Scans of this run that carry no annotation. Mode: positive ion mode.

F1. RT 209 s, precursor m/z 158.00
> 20 %: 125.0026; 106.9922; 97.0079. 5–20 %: 102.0916. ≤ 5 %: 84.9601; 130.0656; 111.9686; 158.0036; 113.9638; 133.8643.

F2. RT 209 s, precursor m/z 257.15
> 20 %: 140.0681; 229.1052. 5–20 %: 183.0999; 211.0945. ≤ 5 %: 182.0960; 84.9602; 228.1042.

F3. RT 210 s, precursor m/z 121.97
> 20 %: 116.9664; 80.9456; 98.9560. 5–20 %: 88.0236; 121.9662.

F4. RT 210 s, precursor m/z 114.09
> 20 %: 90.9482; 114.0916. 5–20 %: 108.9586. ≤ 5 %: 91.0016; 96.0812; 81.9964; 100.9437; 91.0579.

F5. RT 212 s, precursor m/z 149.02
> 20 %: 149.0233. 5–20 %: 131.0492; 121.0285. ≤ 5 %: 103.0545; 115.9701; 138.9858; 130.9664; 121.9666; 121.1009; 93.0703; 93.0340; 97.9602; 105.0339; 107.9502; 107.0861; 107.0493.

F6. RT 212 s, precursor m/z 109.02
> 20 %: 86.0070. 5–20 %: 81.0704. ≤ 5 %: 95.0121; 81.0341; 88.9527; 88.0042.

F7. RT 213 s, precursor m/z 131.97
> 20 %: 90.9037; 122.0194; 86.0970; 113.9639; 88.0047; 99.0037; 121.9663. 5–20 %: 89.0024; 115.9641; 90.9482; 97.0095; 104.0579; 108.9141; 104.0091. ≤ 5 %: 80.9931; 103.9559; 117.9599; 86.0354; 108.9594; 114.9772.

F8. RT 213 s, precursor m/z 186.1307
> 20 %: 163.1148; 145.1042; 93.0371. 5–20 %: 127.0938; 95.0163; 107.0526. ≤ 5 %: 121.0681; 181.1253; 89.0419; 83.0859; 162.9070; 135.0834; 81.0007; 186.1312.

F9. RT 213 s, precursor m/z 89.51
> 20 %: 87.0045. ≤ 5 %: 87.5062.

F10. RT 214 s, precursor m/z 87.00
> 20 %: 85.0074.

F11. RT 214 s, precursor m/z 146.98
> 20 %: 123.9645. 5–20 %: 105.9541; 124.0151; 84.9601. ≤ 5 %: 146.9805; 119.0857; 133.9605; 91.0547.

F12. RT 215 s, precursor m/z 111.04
> 20 %: 88.0047; 97.0099. 5–20 %: 87.0047; 93.0701. ≤ 5 %: 83.0497; 93.0340; 91.0549; 83.0151; 86.0099; 97.9151.

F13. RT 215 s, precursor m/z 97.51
> 20 %: 86.0070. 5–20 %: 88.9529; 90.9482.

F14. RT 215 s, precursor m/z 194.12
> 20 %: 194.1175; 170.9731; 135.0440; 141.9703. 5–20 %: 82.9338. ≤ 5 %: 156.9574; 107.0494; 113.9639; 142.9792; 152.9628; 147.9576; 118.9545; 138.0552; 170.9145; 104.9199; 125.9931.

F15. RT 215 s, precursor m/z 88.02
> 20 %: 86.0073; 88.0221.

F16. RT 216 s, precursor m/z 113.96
> 20 %: 90.9482; 113.9639. 5–20 %: 91.0015. ≤ 5 %: 96.0812; 108.9586; 81.9964; 82.0145; 100.9435; 91.0579.

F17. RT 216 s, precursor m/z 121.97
> 20 %: 116.9664; 80.9456; 98.9560. 5–20 %: 121.9664. ≤ 5 %: 88.0236; 97.0079.

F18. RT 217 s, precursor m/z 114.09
> 20 %: 90.9481; 114.0915. 5–20 %: 108.9586. ≤ 5 %: 96.0810; 91.0014; 81.9965.

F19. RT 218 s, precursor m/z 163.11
> 20 %: 139.9821. 5–20 %: 116.9664; 80.9456. ≤ 5 %: 98.9560; 84.9602; 163.1118.

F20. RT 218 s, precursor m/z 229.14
> 20 %: 229.1393; 211.0865; 155.0678. 5–20 %: 200.9178; 84.9604. ≤ 5 %: 183.0917; 154.1726; 86.0970; 154.0716; 217.1440.

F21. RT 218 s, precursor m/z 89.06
> 20 %: 87.0045. ≤ 5 %: 86.0071.

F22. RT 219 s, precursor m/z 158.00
> 20 %: 125.0026; 106.9922; 97.0080. 5–20 %: 102.0918; 84.9602; 111.9686. ≤ 5 %: 130.0648; 158.0029; 102.8581; 109.0175; 93.9300.

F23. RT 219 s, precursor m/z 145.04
> 20 %: 121.9663; 122.0194. 5–20 %: 103.9559. ≤ 5 %: 93.0372; 84.9602; 104.0089; 97.0081; 95.0163; 131.9616.

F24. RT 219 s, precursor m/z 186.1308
> 20 %: 163.1147; 145.1042; 93.0371. 5–20 %: 127.0938; 95.0163; 107.0526. ≤ 5 %: 121.0680; 89.0421; 181.1253; 135.0835; 162.9072; 83.0860; 117.0732; 186.1302.

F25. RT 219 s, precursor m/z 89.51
> 20 %: 87.0045. ≤ 5 %: 87.5067.

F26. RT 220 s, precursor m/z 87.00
> 20 %: 87.0446; 87.0046. 5–20 %: 87.0922; 86.9091.

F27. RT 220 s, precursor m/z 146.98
> 20 %: 123.9645. 5–20 %: 105.9541; 124.0149. ≤ 5 %: 84.9603; 119.0859; 146.9802; 91.0546; 133.9600.

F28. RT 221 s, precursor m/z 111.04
> 20 %: 88.0047; 97.0099. 5–20 %: 87.0047; 93.0704. ≤ 5 %: 83.0499; 91.0547; 98.9614; 106.0150.

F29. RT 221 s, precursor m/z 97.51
> 20 %: 86.0070. 5–20 %: 90.9483; 88.9527. ≤ 5 %: 95.0122; 84.0089.

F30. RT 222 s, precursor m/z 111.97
> 20 %: 89.0024; 98.0077. 5–20 %: 88.9528; 111.9688; 88.0047. ≤ 5 %: 102.0223; 84.0116; 100.9755.

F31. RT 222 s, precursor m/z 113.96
> 20 %: 90.9482; 113.9639. 5–20 %: 91.0016; 96.0812. ≤ 5 %: 108.9585; 81.9965; 91.0576; 97.0652.

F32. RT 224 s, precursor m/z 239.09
> 20 %: 239.0891; 193.0971. 5–20 %: 200.9177. ≤ 5 %: 182.9072; 109.1012; 84.9602; 218.9305; 163.0753; 83.0866.

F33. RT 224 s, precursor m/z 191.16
> 20 %: 167.9769; 139.9820; 116.9664. 5–20 %: 154.9691; 80.9457. ≤ 5 %: 105.9631; 98.9560; 117.0912; 149.9662; 144.9611; 135.0803; 149.9529; 131.9537.

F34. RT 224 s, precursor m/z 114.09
> 20 %: 114.0916; 90.9482. 5–20 %: 108.9586. ≤ 5 %: 91.0016; 96.0814; 91.0577; 84.9602; 81.9962.

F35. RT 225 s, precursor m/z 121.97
> 20 %: 116.9664; 80.9456; 98.9560. 5–20 %: 121.9661. ≤ 5 %: 88.0236; 105.0338.

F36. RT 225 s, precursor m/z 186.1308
> 20 %: 163.1147; 145.1042; 93.0371. 5–20 %: 127.0938; 95.0163; 107.0526. ≤ 5 %: 181.1250; 121.0680; 89.0422; 135.0833; 83.0863; 117.0731; 162.9069; 186.1307; 103.0576; 81.0008.

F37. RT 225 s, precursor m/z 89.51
> 20 %: 87.0045. ≤ 5 %: 87.5060.

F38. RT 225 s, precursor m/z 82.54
> 20 %: 80.0350. 5–20 %: 80.5357.

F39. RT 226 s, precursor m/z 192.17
> 20 %: 168.9777; 140.9829; 167.9770. 5–20 %: 133.0649; 116.9663; 117.9662; 128.0191; 139.9827; 84.9600.

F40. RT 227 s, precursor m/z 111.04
> 20 %: 88.0047; 97.0099. 5–20 %: 87.0046; 93.0704. ≤ 5 %: 83.0495.

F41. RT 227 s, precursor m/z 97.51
> 20 %: 86.0070. 5–20 %: 88.9529. ≤ 5 %: 90.9483.

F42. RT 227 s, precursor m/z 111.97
> 20 %: 89.0025; 98.0075; 88.9529. 5–20 %: 111.9686; 88.0047. ≤ 5 %: 83.0864; 107.0007; 102.0223.

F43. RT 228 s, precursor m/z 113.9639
> 20 %: 90.9482; 113.9639. 5–20 %: 91.0017; 108.9586; 96.0812. ≤ 5 %: 81.9966; 91.0577; 97.0649; 86.0606.

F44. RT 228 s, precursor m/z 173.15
> 20 %: 131.9299; 149.9403; 133.0172; 90.9037; 115.0069; 150.0141; 117.0909; 112.9913. 5–20 %: 131.0015; 151.0276; 132.0038; 122.0200; 122.0120. ≤ 5 %: 111.0442; 149.0124; 128.9514; 84.9606; 115.1121; 95.0857; 90.9477.

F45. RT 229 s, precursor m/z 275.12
> 20 %: 247.1215; 189.0797; 275.1164; 207.0903; 149.0485. 5–20 %: 265.1320; 131.0380; 144.0443; 229.1101. ≤ 5 %: 187.0646; 167.0592; 129.0225; 147.0329; 131.0018; 171.0688; 245.1064; 133.0172.

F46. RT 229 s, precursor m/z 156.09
> 20 %: 133.0698; 133.0173; 115.0067; 124.0647; 105.0387; 113.9640; 151.0277. 5–20 %: 114.9659; 132.9581; 142.0748; 96.0337; 130.0631; 131.0019; 115.0594; 122.0129. ≤ 5 %: 112.9911; 126.8759; 120.9853.

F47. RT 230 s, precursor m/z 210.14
> 20 %: 210.1375; 133.0698; 182.1058; 191.0591; 124.0645. 5–20 %: 142.0751; 153.0853; 189.0802; 181.1166; 151.0388; 162.0903; 207.0900; 186.9279; 105.0389; 168.0774. ≤ 5 %: 136.1203; 149.0487; 128.0315.

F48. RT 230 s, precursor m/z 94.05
> 20 %: 82.0144; 80.0350. 5–20 %: 92.0002. ≤ 5 %: 83.0151; 80.9454.

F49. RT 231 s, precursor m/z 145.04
> 20 %: 121.9663; 122.0194. 5–20 %: 103.9559. ≤ 5 %: 93.0370; 95.0163; 84.9603; 97.0082; 131.9615; 104.0089.

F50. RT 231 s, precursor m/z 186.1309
> 20 %: 163.1148; 145.1042; 93.0371. 5–20 %: 127.0939; 107.0526; 95.0164. ≤ 5 %: 121.0682; 89.0422; 181.1251; 83.0861; 135.0837; 162.9071; 117.0730; 81.0007.

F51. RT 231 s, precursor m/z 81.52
> 20 %: 81.0705; 81.0177. 5–20 %: 81.0453.

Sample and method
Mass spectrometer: Q Exactive
Preparation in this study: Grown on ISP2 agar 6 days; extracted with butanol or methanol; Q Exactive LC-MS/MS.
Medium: ISP2 agar
Run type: medium control
Time: 6 days
Strain: J1074
Data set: Streptomyces albus J1074
Accession: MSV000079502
